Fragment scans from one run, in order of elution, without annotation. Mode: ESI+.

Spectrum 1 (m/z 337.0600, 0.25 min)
| m/z | rel. int. |
|---|---|
| 80.9479 | 42 |
| 82.9449 | 31 |
| 90.9765 | 11 |
| 96.9217 | 100 |
| 98.9189 | 8 |
| 104.1068 | 9 |
| 132.0032 | 10 |
| 140.0682 | 10 |
| 203.0766 | 10 |
| 204.0242 | 19 |
| 221.0183 | 13 |
| 279.0553 | 11 |
| 280.0905 | 13 |
| 337.0609 | 68 |

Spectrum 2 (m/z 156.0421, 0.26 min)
| m/z | rel. int. |
|---|---|
| 74.0965 | 17 |
| 75.0998 | 1 |
| 96.9216 | 1 |
| 96.9685 | 1 |
| 98.9188 | 1 |
| 110.0712 | 7 |
| 112.0522 | 2 |
| 130.0629 | 12 |
| 156.0419 | 100 |

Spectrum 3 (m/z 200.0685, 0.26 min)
| m/z | rel. int. |
|---|---|
| 80.9479 | 55 |
| 82.9449 | 39 |
| 90.9765 | 6 |
| 102.0913 | 8 |
| 134.0188 | 5 |
| 140.9948 | 100 |
| 141.9981 | 6 |
| 200.0710 | 77 |

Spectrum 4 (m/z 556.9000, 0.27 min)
| m/z | rel. int. |
|---|---|
| 80.9478 | 32 |
| 82.9449 | 11 |
| 96.9217 | 42 |
| 98.9189 | 22 |
| 112.8956 | 86 |
| 114.8931 | 32 |
| 135.0030 | 15 |
| 191.0400 | 18 |
| 207.0172 | 10 |
| 403.0074 | 100 |
| 404.0099 | 15 |
| 460.9656 | 22 |
| 462.9627 | 17 |
| 520.9205 | 9 |

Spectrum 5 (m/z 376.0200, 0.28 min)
| m/z | rel. int. |
|---|---|
| 80.9479 | 100 |
| 82.9449 | 10 |
| 96.9217 | 9 |
| 98.9190 | 4 |
| 112.8956 | 22 |
| 114.8930 | 25 |
| 134.0189 | 9 |
| 135.0029 | 21 |
| 166.0838 | 6 |
| 191.0401 | 20 |
| 191.0766 | 5 |
| 196.8649 | 9 |
| 200.0406 | 8 |
| 376.0183 | 16 |

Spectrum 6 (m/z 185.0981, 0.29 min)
| m/z | rel. int. |
|---|---|
| 80.9478 | 19 |
| 84.9596 | 100 |
| 102.9701 | 24 |
| 116.9970 | 20 |
| 125.0209 | 83 |
| 126.0914 | 15 |
| 128.0706 | 27 |
| 135.0076 | 25 |
| 139.0390 | 31 |
| 143.9966 | 12 |
| 163.0024 | 45 |
| 166.0258 | 18 |
| 168.1016 | 19 |
| 175.0313 | 84 |

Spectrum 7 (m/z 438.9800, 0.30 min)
| m/z | rel. int. |
|---|---|
| 80.9479 | 9 |
| 199.9906 | 5 |
| 381.0236 | 14 |
| 403.0073 | 100 |
| 404.0103 | 11 |

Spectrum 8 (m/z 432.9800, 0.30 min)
| m/z | rel. int. |
|---|---|
| 80.9478 | 10 |
| 112.8957 | 4 |
| 135.0028 | 6 |
| 337.0612 | 11 |
| 359.0434 | 6 |
| 396.9983 | 100 |
| 398.0015 | 11 |
| 398.9982 | 5 |

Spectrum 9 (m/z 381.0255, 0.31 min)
| m/z | rel. int. |
|---|---|
| 62.9820 | 9 |
| 80.9479 | 19 |
| 82.9449 | 15 |
| 96.9217 | 7 |
| 135.0028 | 12 |
| 164.9300 | 17 |
| 191.0403 | 6 |
| 199.9906 | 52 |
| 203.0526 | 100 |
| 207.0141 | 7 |
| 255.0323 | 18 |
| 323.0194 | 14 |
| 337.0351 | 10 |
| 381.0251 | 93 |

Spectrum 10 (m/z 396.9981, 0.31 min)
| m/z | rel. int. |
|---|---|
| 80.9479 | 15 |
| 96.9216 | 46 |
| 98.9188 | 38 |
| 104.1067 | 12 |
| 112.8955 | 18 |
| 135.0028 | 21 |
| 150.9768 | 11 |
| 162.0518 | 9 |
| 164.9300 | 17 |
| 180.9036 | 19 |
| 207.0175 | 10 |
| 221.0187 | 18 |
| 280.0909 | 19 |
| 396.9972 | 100 |

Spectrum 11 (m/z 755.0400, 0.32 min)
| m/z | rel. int. |
|---|---|
| 96.9226 | 13 |
| 104.1080 | 13 |
| 112.8955 | 44 |
| 114.8931 | 16 |
| 199.9932 | 11 |
| 203.0557 | 11 |
| 315.0785 | 100 |
| 316.0870 | 9 |
| 331.0528 | 6 |
| 337.0663 | 12 |
| 353.0405 | 12 |
| 397.0029 | 12 |
| 403.0149 | 12 |
| 755.0416 | 5 |

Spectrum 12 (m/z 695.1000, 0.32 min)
| m/z | rel. int. |
|---|---|
| 112.8957 | 8 |
| 199.9906 | 8 |
| 204.0244 | 15 |
| 269.0479 | 25 |
| 287.0580 | 9 |
| 301.0367 | 6 |
| 315.0793 | 62 |
| 316.0833 | 9 |
| 337.0610 | 66 |
| 338.0638 | 9 |
| 359.0432 | 100 |
| 360.0468 | 15 |
| 403.0071 | 27 |
| 695.0988 | 12 |

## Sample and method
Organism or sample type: Homo sapiens
MS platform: Q Exactive
Preparation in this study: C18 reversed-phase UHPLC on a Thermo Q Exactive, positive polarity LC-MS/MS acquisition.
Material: blood plasma
Method: C18 RP-UHPLC, positive mode, Q Exactive
Data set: ONR HumanStudy
Tags: Sleep
